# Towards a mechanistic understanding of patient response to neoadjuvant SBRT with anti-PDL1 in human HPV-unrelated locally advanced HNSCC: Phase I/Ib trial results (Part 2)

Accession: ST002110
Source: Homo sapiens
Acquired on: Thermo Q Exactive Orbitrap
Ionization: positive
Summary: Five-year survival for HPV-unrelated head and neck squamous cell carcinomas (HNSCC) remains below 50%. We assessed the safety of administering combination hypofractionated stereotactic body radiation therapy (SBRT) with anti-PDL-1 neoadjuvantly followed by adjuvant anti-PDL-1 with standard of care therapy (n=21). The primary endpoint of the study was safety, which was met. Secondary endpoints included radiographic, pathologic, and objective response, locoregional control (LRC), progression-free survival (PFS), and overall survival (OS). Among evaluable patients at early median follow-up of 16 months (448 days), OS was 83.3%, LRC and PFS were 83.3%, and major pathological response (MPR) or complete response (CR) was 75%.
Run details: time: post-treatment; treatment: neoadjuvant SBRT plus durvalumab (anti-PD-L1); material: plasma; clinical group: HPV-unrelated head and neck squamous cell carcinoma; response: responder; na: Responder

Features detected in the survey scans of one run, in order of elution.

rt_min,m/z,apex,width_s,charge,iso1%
2.54,805.554,2.7e4,21,-,-
2.54,835.603,1.5e4,32,1,54
2.54,637.305,1.5e4,2,-,-
2.54,654.331,1.3e4,2,-,-
2.54,184.073,9.1e3,12,-,-
2.54,746.567,6.9e3,13,-,-
2.54,546.352,6.7e3,10,-,-
2.54,820.524,6.2e3,4,-,-
2.54,822.540,5.6e3,2,-,-
2.54,796.524,5.5e3,6,-,-
2.54,188.978,3.8e3,4,-,-
2.54,697.524,3.8e3,8,-,-
2.54,835.664,3.4e3,11,-,-
2.54,846.504,2.9e3,3,-,-
2.54,821.084,2.6e3,3,-,-
2.54,252.174,2.1e3,4,-,-
2.54,767.538,1.9e3,4,-,-
2.54,523.358,1.8e3,4,-,-
2.55,782.568,2.4e5,40,1,45
2.55,810.600,1.1e5,42,-,-
2.55,780.551,7.4e4,48,1,55
2.55,794.605,1.7e4,30,-,-
2.55,753.587,7.0e3,8,-,-
2.55,757.621,6.7e3,23,-,-
2.55,773.587,5.5e3,9,-,-
2.55,240.232,5.4e3,2,-,-
2.55,824.553,4.7e3,4,-,-
2.55,844.489,3.6e3,5,-,-
2.55,140.011,3.5e3,18,-,-
2.55,822.504,2.8e3,5,-,-
2.55,753.557,2.3e3,3,-,-
2.55,842.523,2.2e3,3,-,-
2.56,226.951,2.2e3,8,-,-
2.57,730.537,2.5e3,4,-,-
2.57,103.095,1.8e3,4,-,-
2.58,145.029,3.4e3,3,-,-
2.58,807.633,3.3e3,4,-,-
2.58,468.308,3.3e3,5,-,-
2.58,258.980,2.3e3,4,-,-
2.58,248.169,1.8e3,5,-,-
2.59,732.609,1.1e4,32,-,-
2.59,568.339,5.2e3,4,-,-
2.59,112.519,3.5e3,9,-,-
2.59,797.623,3.0e3,37,-,-
2.59,81.045,6.5e4,4,-,-
2.59,140.082,5.7e4,1,-,-
2.59,113.071,4.3e4,4,-,-
2.59,76.039,5.4e3,7,-,-
2.59,112.021,4.8e3,6,-,-
2.59,84.044,3.7e3,3,-,-
2.59,799.668,3.5e3,13,-,-
2.59,747.572,2.9e3,14,-,-
2.59,106.951,2.6e3,5,-,-
2.59,820.619,1.7e3,6,-,-
2.60,834.599,2.9e4,32,-,-
2.60,812.672,4.0e3,22,-,-
2.60,792.586,3.2e3,19,-,-
2.60,98.984,2.8e3,7,-,-
2.60,125.000,2.3e3,8,-,-
2.60,890.537,2.2e3,4,-,-
2.60,326.378,1.9e3,5,-,-
2.60,116.071,1.8e3,6,-,-
2.60,165.113,1.7e3,3,-,-
2.60,818.566,1.6e3,4,-,-
2.61,731.605,2.4e4,42,-,-
2.61,104.107,1.3e4,2,-,-
2.61,268.263,3.1e3,3,-,-
2.61,123.941,2.9e3,5,-,-
2.61,141.102,2.6e3,31,-,-
2.61,145.031,2.3e3,6,-,-
2.61,199.180,2.1e3,7,-,-
2.61,109.076,2.0e3,3,-,-
2.61,833.649,1.9e3,6,-,-
2.61,772.075,1.9e3,4,-,-
2.61,698.528,1.8e3,5,-,-
2.61,79.021,1.7e3,18,-,-
2.61,115.086,1.4e3,5,-,-
2.62,98.071,1.2e4,4,-,-
2.62,163.098,1.2e4,4,-,-
2.62,120.055,5.3e3,4,-,-
2.62,600.467,3.5e3,5,-,-
2.62,863.513,2.8e3,10,-,-
2.62,858.592,2.2e3,3,-,-
2.62,791.576,2.1e3,8,-,-
2.62,107.070,1.9e3,6,-,-
2.62,781.616,1.8e3,4,-,-
2.63,143.118,1.9e3,4,-,-
2.64,556.441,6.5e3,2,-,-
2.64,283.263,5.2e3,2,-,-
2.65,512.415,7.2e3,2,-,-
2.65,102.068,2.5e3,3,-,-
2.65,184.069,2.1e3,8,-,-
2.65,185.988,1.8e3,36,-,-
2.65,468.389,7.2e3,3,1,30
2.65,140.996,3.4e3,3,-,-
2.65,800.672,2.1e3,4,-,-
2.66,811.603,5.4e4,41,-,-
2.66,704.577,3.5e4,46,-,-
2.66,141.983,2.3e4,75,-,-
2.66,813.682,1.6e4,22,-,-
